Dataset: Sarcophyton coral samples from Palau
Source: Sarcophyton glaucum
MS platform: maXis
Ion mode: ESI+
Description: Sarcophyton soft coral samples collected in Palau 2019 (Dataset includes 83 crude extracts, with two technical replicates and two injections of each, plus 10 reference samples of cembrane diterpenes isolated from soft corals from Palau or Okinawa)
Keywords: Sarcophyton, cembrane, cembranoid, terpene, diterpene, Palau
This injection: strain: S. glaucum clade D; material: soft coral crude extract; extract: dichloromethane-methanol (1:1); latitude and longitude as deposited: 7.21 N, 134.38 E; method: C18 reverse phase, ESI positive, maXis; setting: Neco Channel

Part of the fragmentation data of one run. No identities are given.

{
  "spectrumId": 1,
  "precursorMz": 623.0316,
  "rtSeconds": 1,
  "data": [[623.0312, 999], [540.0034, 889], [477.9852, 318], [558.0154, 274], [475.9905, 178], [393.9625, 170], [455.9817, 157], [415.9656, 124], [413.9692, 124], [331.9417, 98]]
}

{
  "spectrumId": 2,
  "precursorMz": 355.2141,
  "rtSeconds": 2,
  "data": [[355.2128, 999], [313.1965, 37], [157.0771, 32], [188.8956, 30], [220.9144, 28], [295.8855, 26], [340.9623, 25], [324.9012, 25]]
}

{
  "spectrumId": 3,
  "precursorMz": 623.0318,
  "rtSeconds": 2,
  "data": [[623.0318, 999], [540.0031, 851], [477.9847, 318], [558.0150, 280], [475.9903, 196], [393.9620, 196], [455.9820, 167], [415.9659, 127], [413.9693, 117], [331.9430, 111]]
}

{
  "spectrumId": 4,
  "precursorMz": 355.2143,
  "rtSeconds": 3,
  "data": [[355.2139, 999], [251.8707, 33], [353.1866, 30], [95.0141, 28], [329.0069, 28]]
}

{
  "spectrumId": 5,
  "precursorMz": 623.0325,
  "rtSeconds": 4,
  "data": [[623.0317, 999], [540.0043, 847], [477.9852, 318], [558.0150, 262], [475.9881, 210], [455.9829, 193], [393.9627, 182], [413.9699, 143], [415.9653, 110], [331.9428, 110]]
}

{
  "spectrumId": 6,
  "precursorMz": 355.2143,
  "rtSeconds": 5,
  "data": [[355.2140, 999], [130.9763, 37], [244.9003, 27]]
}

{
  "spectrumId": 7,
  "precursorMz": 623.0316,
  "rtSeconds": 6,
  "data": [[623.0317, 999], [540.0037, 839], [477.9854, 314], [558.0148, 269], [475.9886, 194], [393.9628, 187], [455.9819, 161], [415.9653, 136], [413.9695, 112], [541.0056, 108]]
}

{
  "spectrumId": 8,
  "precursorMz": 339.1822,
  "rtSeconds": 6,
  "data": [[339.1844, 999], [105.0350, 181], [95.0485, 175], [262.9172, 175]]
}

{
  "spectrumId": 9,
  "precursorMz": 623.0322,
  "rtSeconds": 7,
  "data": [[540.0038, 999], [623.0318, 984], [477.9851, 366], [558.0158, 320], [475.9896, 218], [393.9630, 215], [455.9823, 210], [413.9687, 138], [415.9646, 134], [331.9422, 116]]
}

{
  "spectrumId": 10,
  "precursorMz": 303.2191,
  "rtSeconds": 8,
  "data": [[175.0881, 999], [163.0865, 959], [107.0536, 904], [119.0551, 882], [133.0732, 843], [145.0746, 766], [121.0712, 674], [95.0150, 669], [161.0719, 658], [95.0527, 613]]
}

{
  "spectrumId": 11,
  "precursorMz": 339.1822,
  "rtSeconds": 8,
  "data": [[339.1823, 999], [215.0264, 286], [337.1830, 235], [135.0886, 214], [262.9114, 178], [93.0346, 171], [331.1963, 169], [224.8985, 150], [131.0557, 146], [133.0676, 144]]
}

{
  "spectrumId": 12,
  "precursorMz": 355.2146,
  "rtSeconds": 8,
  "data": [[355.2136, 999], [353.1647, 39], [121.0735, 38], [188.8963, 30], [250.9261, 25], [251.1626, 24]]
}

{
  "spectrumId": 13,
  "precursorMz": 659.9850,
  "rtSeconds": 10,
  "data": [[341.1971, 999], [355.2139, 481], [342.2017, 200], [357.1945, 194], [343.2166, 177], [356.2209, 141], [339.1842, 126], [325.2010, 78], [359.2076, 70], [327.2182, 64]]
}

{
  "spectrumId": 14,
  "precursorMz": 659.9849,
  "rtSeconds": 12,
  "data": [[341.1970, 999], [355.2153, 789], [357.1915, 243], [356.2186, 238], [343.2072, 232], [342.2013, 225], [355.1790, 205], [339.1757, 165], [602.0182, 123], [325.2050, 100]]
}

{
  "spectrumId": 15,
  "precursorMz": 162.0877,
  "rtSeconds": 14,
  "data": [[162.0877, 999], [102.0588, 209], [116.0767, 92], [103.0069, 37], [101.0268, 36], [160.0717, 35], [84.9925, 26], [130.0585, 13], [144.0570, 12], [58.0272, 11]]
}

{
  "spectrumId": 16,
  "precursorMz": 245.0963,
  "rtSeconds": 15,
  "data": [[186.0778, 999], [245.0957, 430], [137.0433, 367], [230.0717, 266], [184.0619, 248], [150.0523, 220], [209.0722, 106], [151.0606, 92], [163.0625, 88], [187.0817, 86]]
}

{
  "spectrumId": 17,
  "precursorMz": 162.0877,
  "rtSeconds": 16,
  "data": [[162.0876, 999], [102.0585, 164], [116.0768, 81], [160.0710, 60], [103.0066, 31], [101.0267, 30], [130.0583, 29], [117.0787, 27], [70.9765, 17], [86.0258, 17]]
}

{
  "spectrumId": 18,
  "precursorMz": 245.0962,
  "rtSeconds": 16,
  "data": [[186.0776, 999], [245.0962, 414], [137.0432, 321], [230.0712, 290], [184.0613, 242], [150.0522, 185], [209.0722, 113], [187.0814, 102], [163.0615, 82], [155.0565, 79]]
}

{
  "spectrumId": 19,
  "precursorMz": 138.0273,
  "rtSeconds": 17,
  "data": [[138.0273, 999], [94.0311, 555], [92.0152, 411], [77.9972, 213], [93.0227, 170], [110.0287, 152], [96.0116, 129], [79.0049, 83], [95.0345, 48], [65.0002, 45]]
}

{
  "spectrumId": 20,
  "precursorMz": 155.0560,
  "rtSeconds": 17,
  "data": [[109.0445, 999], [110.0521, 600], [155.0557, 422], [95.0266, 243], [137.0430, 96], [111.0567, 74]]
}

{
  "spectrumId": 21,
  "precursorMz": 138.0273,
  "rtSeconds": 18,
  "data": [[138.0272, 999], [94.0314, 505], [92.0149, 333], [93.0230, 148], [77.9983, 140], [110.0297, 92], [96.0110, 89], [95.0341, 60], [79.0045, 54], [136.0105, 52]]
}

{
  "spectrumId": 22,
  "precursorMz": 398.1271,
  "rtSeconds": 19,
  "data": [[164.0458, 999], [162.0304, 455], [176.0475, 143], [325.1068, 139], [177.0550, 99], [165.0495, 83], [381.0990, 75], [146.0336, 66], [148.0247, 60], [190.0266, 60]]
}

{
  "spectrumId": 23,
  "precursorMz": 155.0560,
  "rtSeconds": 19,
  "data": [[109.0445, 999], [110.0517, 625], [155.0557, 419], [95.0269, 203], [111.0563, 101], [137.0434, 95], [128.0321, 39], [68.0111, 35]]
}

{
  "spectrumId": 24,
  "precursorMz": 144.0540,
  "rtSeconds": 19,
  "data": [[144.0537, 999], [115.0236, 407], [117.0281, 211], [128.0218, 167], [91.0201, 163], [142.0377, 113], [127.0245, 97], [103.0221, 78], [77.0006, 52], [116.0280, 51]]
}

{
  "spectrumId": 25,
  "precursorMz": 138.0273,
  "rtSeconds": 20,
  "data": [[138.0273, 999], [94.0315, 623], [92.0149, 383], [77.9974, 213], [93.0225, 172], [110.0290, 130], [96.0118, 84], [65.0002, 69], [79.0053, 56], [95.0351, 44]]
}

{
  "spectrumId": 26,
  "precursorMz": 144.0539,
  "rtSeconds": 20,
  "data": [[144.0533, 999], [115.0234, 318], [128.0209, 159], [117.0290, 151], [103.0209, 138], [142.0392, 96], [116.0296, 75], [91.0196, 57], [129.0263, 56], [127.0243, 54]]
}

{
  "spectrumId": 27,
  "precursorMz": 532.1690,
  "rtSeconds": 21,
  "data": [[164.0458, 999], [381.0989, 530], [325.1064, 442], [162.0300, 429], [176.0476, 395], [353.1021, 175], [352.0710, 157], [177.0549, 147], [190.0279, 130], [382.1022, 119]]
}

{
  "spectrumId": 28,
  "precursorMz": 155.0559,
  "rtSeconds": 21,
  "data": [[109.0446, 999], [110.0520, 642], [155.0560, 446], [95.0267, 167], [111.0596, 116], [137.0421, 105], [68.0101, 23]]
}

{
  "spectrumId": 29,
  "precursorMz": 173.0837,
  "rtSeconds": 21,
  "data": [[144.0537, 999], [143.0456, 133], [145.0567, 106], [158.0581, 35], [128.0204, 32], [117.0379, 28], [103.0211, 27], [155.0354, 24], [115.0244, 24], [130.0361, 24]]
}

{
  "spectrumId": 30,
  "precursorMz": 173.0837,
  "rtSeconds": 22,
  "data": [[144.0542, 999], [143.0461, 170], [145.0563, 106], [158.0581, 75], [130.0372, 45], [117.0399, 37], [115.0233, 36], [155.0351, 32], [157.0526, 31], [128.0208, 27]]
}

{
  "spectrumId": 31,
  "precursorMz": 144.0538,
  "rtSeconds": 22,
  "data": [[144.0535, 999], [115.0229, 353], [128.0204, 138], [117.0383, 123], [142.0365, 84], [116.0287, 75], [103.0232, 72], [77.0016, 69], [118.0308, 55], [95.0168, 54]]
}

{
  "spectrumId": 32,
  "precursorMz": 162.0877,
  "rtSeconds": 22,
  "data": [[162.0872, 999], [102.0573, 188], [144.0505, 165], [143.0468, 125], [116.0758, 117], [91.0189, 111], [117.0408, 88], [155.0340, 85], [147.0529, 71], [160.0723, 71]]
}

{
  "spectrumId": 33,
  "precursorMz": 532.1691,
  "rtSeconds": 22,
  "data": [[164.0459, 999], [381.0998, 504], [176.0474, 426], [325.1064, 381], [162.0304, 342], [177.0537, 195], [382.1007, 128], [165.0494, 110], [353.1030, 105], [326.1108, 89]]
}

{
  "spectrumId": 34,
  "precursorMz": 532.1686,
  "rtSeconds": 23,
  "data": [[164.0461, 999], [162.0303, 340], [381.0992, 321], [325.1063, 226], [176.0475, 224], [177.0541, 112], [353.1024, 112], [165.0493, 100], [146.0335, 83], [382.1028, 77]]
}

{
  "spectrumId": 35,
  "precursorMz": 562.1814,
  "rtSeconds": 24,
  "data": [[381.0981, 999], [164.0465, 704], [176.0474, 494], [162.0305, 410], [353.1055, 392], [325.1066, 330], [177.0548, 290], [382.1015, 171], [326.1123, 163], [190.0294, 152]]
}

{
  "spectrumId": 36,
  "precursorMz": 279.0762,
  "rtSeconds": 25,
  "data": [[124.0573, 999], [108.0127, 584], [155.9857, 520], [204.0229, 509], [186.0109, 418], [92.0152, 341], [213.0937, 205], [279.0758, 144], [122.0421, 95], [125.0610, 64]]
}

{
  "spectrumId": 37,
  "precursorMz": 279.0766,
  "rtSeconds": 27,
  "data": [[124.0574, 999], [108.0126, 601], [204.0232, 470], [155.9861, 448], [186.0108, 338], [92.0153, 321], [213.0936, 204], [279.0756, 112], [122.0414, 97], [95.0265, 62]]
}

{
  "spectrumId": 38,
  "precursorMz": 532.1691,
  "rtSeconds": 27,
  "data": [[164.0460, 999], [381.0991, 306], [162.0304, 300], [176.0471, 196], [325.1066, 182], [353.1033, 100], [177.0548, 88], [165.0490, 87], [146.0339, 70], [190.0271, 70]]
}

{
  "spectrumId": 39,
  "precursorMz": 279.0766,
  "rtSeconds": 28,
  "data": [[124.0575, 999], [108.0127, 680], [204.0239, 495], [155.9860, 480], [186.0106, 340], [92.0153, 297], [213.0935, 198], [122.0411, 100], [279.0742, 78], [125.0591, 73]]
}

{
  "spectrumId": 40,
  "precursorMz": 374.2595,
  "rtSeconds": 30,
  "data": [[374.2600, 999], [119.0552, 138], [189.0704, 119], [372.2393, 113], [173.0739, 107], [133.0732, 102], [143.0555, 83], [177.0667, 81], [157.0750, 78], [197.1088, 76]]
}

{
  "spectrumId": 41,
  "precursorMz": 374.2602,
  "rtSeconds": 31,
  "data": [[374.2595, 999], [133.0744, 116], [173.0732, 82], [356.2506, 82], [143.0571, 79], [145.0722, 67], [107.0542, 63], [189.0670, 62], [105.0377, 56], [177.0664, 55]]
}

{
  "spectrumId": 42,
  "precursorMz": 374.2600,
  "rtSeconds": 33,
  "data": [[374.2602, 999], [311.1872, 163], [145.0734, 155], [329.1977, 137], [119.0561, 133], [157.0756, 132], [135.0518, 130], [131.0545, 122], [356.2534, 105], [201.0707, 100]]
}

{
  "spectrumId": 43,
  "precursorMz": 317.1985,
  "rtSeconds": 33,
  "data": [[105.0376, 999], [119.0554, 968], [161.0711, 760], [93.0359, 667], [145.0751, 667], [159.0923, 614], [133.0731, 562], [107.0528, 558], [131.0565, 543], [185.1089, 517]]
}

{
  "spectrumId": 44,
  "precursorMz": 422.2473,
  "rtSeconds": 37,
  "data": [[376.2391, 999], [358.2285, 404], [377.2430, 205], [359.2281, 126], [361.2158, 91], [207.1051, 89], [192.0802, 85], [422.2494, 64], [389.1857, 56], [420.2377, 49]]
}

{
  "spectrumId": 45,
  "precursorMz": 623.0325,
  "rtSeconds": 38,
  "data": [[623.0320, 999], [540.0038, 903], [477.9844, 333], [558.0149, 294], [475.9897, 193], [393.9622, 192], [455.9810, 174], [413.9692, 142], [415.9670, 108], [331.9430, 107]]
}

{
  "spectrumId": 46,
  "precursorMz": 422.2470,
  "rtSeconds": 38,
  "data": [[376.2402, 999], [358.2267, 415], [377.2424, 208], [361.2126, 131], [207.1049, 114], [422.2459, 109], [359.2318, 91], [192.0807, 82], [206.0968, 71], [133.0733, 65]]
}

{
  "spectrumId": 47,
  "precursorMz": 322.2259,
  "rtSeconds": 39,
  "data": [[98.0263, 999], [133.0728, 619], [322.2274, 339], [107.0536, 261], [173.1102, 248], [147.0905, 239], [126.0624, 194], [175.0876, 191], [304.2116, 143], [91.0205, 141]]
}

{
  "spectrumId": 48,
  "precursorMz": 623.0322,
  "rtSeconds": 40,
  "data": [[623.0323, 999], [540.0042, 891], [477.9844, 314], [558.0156, 310], [475.9887, 200], [393.9632, 180], [455.9837, 167], [415.9651, 129], [541.0060, 119], [413.9692, 113]]
}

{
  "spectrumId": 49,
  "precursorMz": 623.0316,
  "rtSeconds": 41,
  "data": [[623.0315, 999], [540.0036, 873], [477.9847, 320], [558.0141, 292], [393.9635, 214], [475.9890, 171], [455.9818, 167], [413.9685, 135], [541.0046, 131], [415.9653, 117]]
}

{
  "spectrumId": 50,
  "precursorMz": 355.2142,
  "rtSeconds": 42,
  "data": [[355.2158, 999], [317.1124, 116], [201.1065, 110], [123.0526, 102], [93.0346, 85], [121.0377, 81], [213.1073, 80], [161.0721, 75], [147.0512, 72], [142.0483, 68]]
}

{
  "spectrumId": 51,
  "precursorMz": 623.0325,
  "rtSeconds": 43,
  "data": [[623.0317, 999], [540.0035, 942], [477.9839, 362], [558.0150, 295], [393.9626, 205], [475.9896, 200], [455.9825, 158], [415.9665, 118], [331.9439, 117], [541.0056, 108]]
}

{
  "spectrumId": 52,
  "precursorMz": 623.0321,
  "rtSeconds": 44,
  "data": [[623.0320, 999], [540.0031, 790], [477.9855, 321], [558.0144, 269], [393.9622, 187], [475.9891, 179], [455.9818, 143], [413.9684, 116], [415.9658, 109], [541.0049, 107]]
}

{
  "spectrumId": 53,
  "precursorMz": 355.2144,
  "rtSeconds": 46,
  "data": [[355.2136, 999], [163.0869, 86], [107.0528, 65], [151.0499, 64], [353.1771, 59], [317.1331, 58], [177.0665, 58], [145.0751, 54], [144.0574, 54], [193.0893, 52]]
}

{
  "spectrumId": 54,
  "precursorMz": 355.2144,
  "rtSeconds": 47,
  "data": [[355.2145, 999], [145.0734, 146], [121.0706, 137], [123.0524, 107], [95.0533, 94], [189.0718, 94], [147.0538, 92], [151.0538, 85], [153.0624, 72], [193.0965, 71]]
}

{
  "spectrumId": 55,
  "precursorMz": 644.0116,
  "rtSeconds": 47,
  "data": [[325.2000, 999], [341.1985, 718], [327.2155, 259], [339.1844, 196], [326.2048, 169], [342.2014, 143], [644.0173, 136], [639.9753, 81], [333.1552, 79], [387.1698, 74]]
}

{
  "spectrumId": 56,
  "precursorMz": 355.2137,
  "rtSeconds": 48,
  "data": [[355.2144, 999], [131.0562, 133], [123.0502, 89], [105.0363, 80], [107.0544, 73], [145.0763, 71], [109.0335, 66], [121.0728, 62], [149.0685, 58], [151.0495, 56]]
}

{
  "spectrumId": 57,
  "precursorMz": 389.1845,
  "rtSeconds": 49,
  "data": [[389.1850, 999], [343.1404, 699], [387.1692, 305], [301.1285, 178], [357.1595, 160], [299.1500, 150], [341.1670, 132], [287.1095, 111], [145.0734, 104], [373.1939, 104]]
}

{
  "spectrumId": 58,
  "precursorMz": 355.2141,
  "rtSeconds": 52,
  "data": [[355.2137, 999], [107.0544, 106], [157.0787, 78], [163.0849, 77], [173.1043, 67], [225.0773, 63], [135.0902, 58], [159.0538, 57], [154.0520, 56], [145.0733, 55]]
}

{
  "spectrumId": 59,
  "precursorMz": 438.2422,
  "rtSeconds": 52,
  "data": [[276.1446, 999], [360.2070, 216], [277.1492, 169], [207.1039, 121], [206.0969, 99], [346.2256, 95], [358.2268, 84], [375.2245, 47], [392.2336, 40], [374.2233, 36]]
}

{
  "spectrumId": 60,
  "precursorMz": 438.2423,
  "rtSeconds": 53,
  "data": [[276.1442, 999], [277.1470, 276], [360.2046, 249], [207.1048, 146], [358.2280, 120], [206.0967, 119], [346.2214, 57], [392.2352, 56], [177.0683, 50], [389.1967, 46]]
}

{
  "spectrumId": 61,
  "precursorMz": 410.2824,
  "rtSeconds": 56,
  "data": [[390.2112, 999], [392.2101, 370], [391.2111, 299], [354.2313, 156], [408.2469, 120], [159.0926, 97], [393.2120, 84], [133.0724, 82], [119.0556, 79], [410.2808, 77]]
}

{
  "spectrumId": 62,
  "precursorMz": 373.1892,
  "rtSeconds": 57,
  "data": [[373.1883, 999], [371.1729, 333], [107.0542, 102], [247.9124, 86], [341.1596, 84], [355.1965, 79], [271.9144, 66], [215.0852, 66], [145.0746, 61], [188.0856, 61]]
}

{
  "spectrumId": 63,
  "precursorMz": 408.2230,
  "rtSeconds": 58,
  "data": [[390.2113, 999], [392.2086, 273], [391.2151, 211], [354.2338, 82], [408.2213, 47], [393.2095, 46], [131.0566, 43], [105.0372, 42], [406.2486, 37], [119.0556, 36]]
}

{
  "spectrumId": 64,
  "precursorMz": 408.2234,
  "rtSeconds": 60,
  "data": [[390.2107, 999], [392.2076, 295], [391.2151, 211], [119.0549, 78], [408.2198, 69], [145.0743, 65], [354.2337, 56], [171.0943, 45], [157.0762, 45], [93.0345, 41]]
}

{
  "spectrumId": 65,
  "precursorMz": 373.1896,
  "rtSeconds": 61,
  "data": [[373.1910, 999], [371.1742, 283], [329.1675, 130], [341.1639, 96], [120.0596, 76], [180.0775, 75], [331.9375, 73], [163.0843, 71], [327.1396, 68], [173.1087, 66]]
}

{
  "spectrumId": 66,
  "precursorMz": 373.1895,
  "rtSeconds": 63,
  "data": [[373.1881, 999], [371.1774, 189], [121.0738, 183], [145.0727, 138], [120.0611, 130], [171.0950, 126], [93.0367, 117], [105.0360, 112], [357.1494, 106], [107.0540, 105]]
}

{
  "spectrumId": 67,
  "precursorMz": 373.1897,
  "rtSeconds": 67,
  "data": [[373.1910, 999], [371.1736, 291], [329.1607, 230], [343.1769, 171], [247.9178, 162], [159.0954, 86], [169.0758, 86], [357.2325, 79], [145.0711, 71], [173.1106, 69]]
}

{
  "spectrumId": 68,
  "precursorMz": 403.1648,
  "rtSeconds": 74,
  "data": [[369.1559, 999], [358.2286, 370], [370.1588, 277], [403.1660, 128], [257.0654, 118], [359.2404, 92], [183.0953, 86], [129.0432, 73], [303.0999, 72], [207.0952, 71]]
}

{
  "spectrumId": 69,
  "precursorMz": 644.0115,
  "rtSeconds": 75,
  "data": [[325.2018, 999], [341.1990, 657], [327.2158, 474], [326.2057, 263], [644.0103, 188], [329.1233, 175], [342.1995, 143], [602.0236, 130], [339.1830, 116], [328.2215, 111]]
}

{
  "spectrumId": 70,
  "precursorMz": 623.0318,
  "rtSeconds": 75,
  "data": [[623.0311, 999], [540.0029, 870], [477.9852, 344], [558.0146, 294], [475.9906, 206], [393.9636, 185], [455.9823, 176], [413.9698, 133], [415.9665, 131], [541.0059, 114]]
}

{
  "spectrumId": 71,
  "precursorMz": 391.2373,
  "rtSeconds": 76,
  "data": [[391.2363, 999], [389.1857, 220], [389.2179, 111], [371.1740, 75], [343.1368, 51], [357.1597, 50], [145.0729, 48], [175.0894, 46], [255.1567, 44], [359.2126, 43]]
}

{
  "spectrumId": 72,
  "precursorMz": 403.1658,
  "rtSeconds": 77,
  "data": [[369.1570, 999], [401.1886, 157], [403.1621, 145], [370.1594, 142], [257.0616, 131], [119.0564, 115], [133.0753, 102], [371.1700, 102], [93.0354, 100], [105.0365, 90]]
}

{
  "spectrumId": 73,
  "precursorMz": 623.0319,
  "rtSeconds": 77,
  "data": [[623.0314, 999], [540.0037, 876], [477.9851, 367], [558.0154, 291], [475.9904, 201], [393.9626, 185], [455.9829, 160], [331.9425, 114], [413.9684, 109], [541.0059, 109]]
}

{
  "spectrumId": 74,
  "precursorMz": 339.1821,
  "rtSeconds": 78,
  "data": [[339.1811, 999], [185.1110, 335], [119.0574, 313], [79.0183, 242], [133.0727, 238], [337.1544, 222], [225.0249, 210], [161.0689, 204], [135.0538, 200], [189.0732, 198]]
}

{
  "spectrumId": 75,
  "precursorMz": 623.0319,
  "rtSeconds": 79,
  "data": [[623.0316, 999], [540.0032, 846], [477.9852, 334], [558.0145, 287], [393.9629, 199], [475.9891, 190], [455.9822, 175], [415.9651, 139], [413.9690, 126], [541.0039, 99]]
}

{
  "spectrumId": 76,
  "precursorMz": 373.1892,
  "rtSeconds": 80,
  "data": [[373.1909, 999], [371.1722, 729], [133.0724, 169], [173.0715, 165], [107.0535, 139], [215.1195, 138], [145.0768, 135], [217.1056, 126], [247.9158, 126], [355.1718, 125]]
}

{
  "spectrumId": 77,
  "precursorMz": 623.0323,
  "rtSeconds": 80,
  "data": [[623.0316, 999], [540.0032, 822], [477.9839, 339], [558.0153, 287], [475.9893, 191], [393.9619, 185], [455.9822, 151], [413.9692, 122], [415.9651, 106], [541.0069, 89]]
}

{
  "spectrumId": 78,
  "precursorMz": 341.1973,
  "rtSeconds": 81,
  "data": [[341.1979, 999], [339.1848, 244], [119.0548, 159], [145.0794, 127], [161.0696, 120], [285.2049, 109], [171.0921, 97], [159.0887, 90], [147.0900, 86], [167.0611, 79]]
}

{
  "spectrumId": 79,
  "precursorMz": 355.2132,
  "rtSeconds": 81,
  "data": [[355.2148, 999], [121.0700, 106], [107.0531, 92], [147.0912, 72], [261.1305, 72], [133.0751, 70], [124.9605, 49], [135.0881, 49], [199.0908, 49], [157.0724, 49]]
}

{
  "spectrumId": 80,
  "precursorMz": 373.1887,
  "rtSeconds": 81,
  "data": [[373.1914, 999], [371.1738, 457], [327.1862, 169], [371.2083, 159], [357.1987, 141], [297.9801, 137], [247.9173, 132], [161.0718, 131], [227.1190, 125], [259.1177, 125]]
}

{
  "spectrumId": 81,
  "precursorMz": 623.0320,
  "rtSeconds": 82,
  "data": [[623.0319, 999], [540.0040, 837], [477.9846, 341], [558.0142, 284], [393.9628, 207], [475.9896, 205], [455.9812, 151], [413.9697, 138], [541.0064, 113], [331.9424, 109]]
}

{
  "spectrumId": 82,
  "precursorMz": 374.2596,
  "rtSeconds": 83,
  "data": [[374.2589, 999], [145.0741, 474], [133.0726, 408], [107.0544, 343], [159.0914, 334], [327.1815, 320], [372.2465, 304], [149.0702, 281], [161.0684, 274], [119.0555, 271]]
}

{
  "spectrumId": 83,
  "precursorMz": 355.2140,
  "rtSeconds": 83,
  "data": [[355.2132, 999], [119.0569, 109], [157.0759, 105], [95.0508, 97], [145.0754, 94], [121.0746, 92], [149.0726, 67], [135.0507, 60], [107.0519, 57], [227.1590, 57]]
}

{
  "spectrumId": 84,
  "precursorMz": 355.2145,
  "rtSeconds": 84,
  "data": [[355.2144, 999], [353.1949, 130], [133.0728, 97], [105.0346, 93], [175.0887, 92], [79.0181, 79], [157.0741, 76], [131.0555, 76], [188.8921, 72], [161.0702, 71]]
}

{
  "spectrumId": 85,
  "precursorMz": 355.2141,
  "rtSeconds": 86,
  "data": [[355.2148, 999], [133.0735, 105], [171.0926, 82], [111.0480, 78], [143.0572, 73], [160.0974, 73], [139.0877, 71], [119.0551, 66], [121.0720, 63], [206.0866, 60]]
}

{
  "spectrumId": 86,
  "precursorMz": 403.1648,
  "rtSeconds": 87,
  "data": [[369.1573, 999], [370.1651, 202], [401.2197, 113], [403.1647, 110], [257.0626, 107], [401.1860, 102], [371.1359, 77], [329.1266, 77], [343.1437, 70], [245.0629, 65]]
}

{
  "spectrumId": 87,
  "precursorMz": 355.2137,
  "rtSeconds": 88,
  "data": [[355.2147, 999], [107.0536, 99], [131.0552, 96], [145.0755, 75], [161.0699, 73], [105.0393, 67], [183.0600, 66], [109.0706, 59], [169.0770, 54], [133.0740, 53]]
}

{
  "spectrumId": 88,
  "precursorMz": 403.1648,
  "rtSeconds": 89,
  "data": [[369.1583, 999], [370.1633, 201], [123.0144, 98], [329.1621, 95], [401.1808, 91], [257.0663, 76], [119.0560, 76], [401.2261, 76], [299.1499, 70], [199.0893, 68]]
}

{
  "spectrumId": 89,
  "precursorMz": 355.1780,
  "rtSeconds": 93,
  "data": [[355.1776, 999], [119.0555, 86], [143.0583, 66], [149.0715, 46], [131.0610, 45], [171.0917, 43], [337.1609, 42], [339.1832, 42], [96.0202, 41], [109.0729, 40]]
}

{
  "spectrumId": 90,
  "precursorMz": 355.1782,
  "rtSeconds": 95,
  "data": [[355.1773, 999], [159.0938, 81], [170.0828, 68], [81.0334, 64], [143.0576, 61], [171.0111, 59], [173.0231, 58], [173.0685, 58], [313.2075, 57], [97.0296, 56]]
}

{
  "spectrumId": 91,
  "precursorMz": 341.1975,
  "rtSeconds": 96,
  "data": [[341.1973, 999], [339.1801, 180], [157.0736, 105], [147.0917, 85], [183.0964, 81], [131.0551, 76], [163.0476, 68], [95.0527, 67], [108.0568, 66], [161.0714, 63]]
}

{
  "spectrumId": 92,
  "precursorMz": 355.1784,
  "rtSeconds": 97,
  "data": [[355.1765, 999], [190.0992, 253], [145.0748, 124], [175.0881, 120], [95.0541, 106], [157.0744, 102], [125.0304, 98], [175.0585, 97], [251.1289, 96], [133.0724, 90]]
}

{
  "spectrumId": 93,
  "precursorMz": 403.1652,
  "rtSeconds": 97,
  "data": [[369.1581, 999], [401.1900, 236], [371.1722, 187], [370.1570, 181], [403.1596, 141], [371.1338, 130], [257.0599, 110], [231.0426, 107], [353.1614, 100], [331.1761, 98]]
}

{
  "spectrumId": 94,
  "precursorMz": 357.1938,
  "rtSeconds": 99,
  "data": [[357.1922, 999], [355.2146, 533], [355.1785, 197], [145.0742, 77], [175.0890, 59], [107.0547, 51], [81.0347, 50], [159.0912, 50], [188.0757, 41], [177.0452, 40]]
}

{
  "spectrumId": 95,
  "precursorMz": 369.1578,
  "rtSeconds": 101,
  "data": [[369.1581, 999], [165.0676, 90], [109.0699, 81], [185.1096, 78], [145.0751, 78], [173.1087, 77], [169.0796, 74], [201.1102, 73], [125.0703, 72], [81.0336, 70]]
}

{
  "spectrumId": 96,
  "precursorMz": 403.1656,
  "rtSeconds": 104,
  "data": [[369.1562, 999], [401.1893, 183], [401.2209, 179], [359.1715, 155], [131.0558, 154], [370.1600, 149], [373.1861, 112], [371.1708, 108], [187.0501, 97], [257.0644, 97]]
}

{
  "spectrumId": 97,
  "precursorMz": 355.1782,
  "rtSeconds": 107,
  "data": [[355.1772, 999], [119.0584, 35], [157.0744, 35], [105.0364, 31], [180.0728, 31], [118.9864, 29], [225.1169, 28], [133.0744, 28], [156.0653, 28], [145.0753, 26]]
}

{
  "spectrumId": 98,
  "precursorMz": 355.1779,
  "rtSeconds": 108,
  "data": [[355.1775, 999], [145.0757, 50], [107.0532, 45], [119.0535, 44], [143.0585, 40], [93.0358, 38], [133.0724, 36], [157.0742, 30], [195.0950, 29], [300.1271, 26]]
}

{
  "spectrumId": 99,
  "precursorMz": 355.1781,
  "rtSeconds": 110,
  "data": [[355.1789, 999], [105.0379, 49], [161.0717, 42], [145.0746, 41], [131.0555, 40], [107.0531, 39], [309.1402, 31], [159.0915, 27], [185.1123, 27], [119.0539, 26]]
}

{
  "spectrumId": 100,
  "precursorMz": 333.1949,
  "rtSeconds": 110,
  "data": [[157.0759, 999], [145.0742, 933], [171.0930, 815], [105.0378, 735], [209.1126, 721], [169.0768, 708], [133.0731, 661], [143.0582, 661], [149.0333, 627], [119.0555, 612]]
}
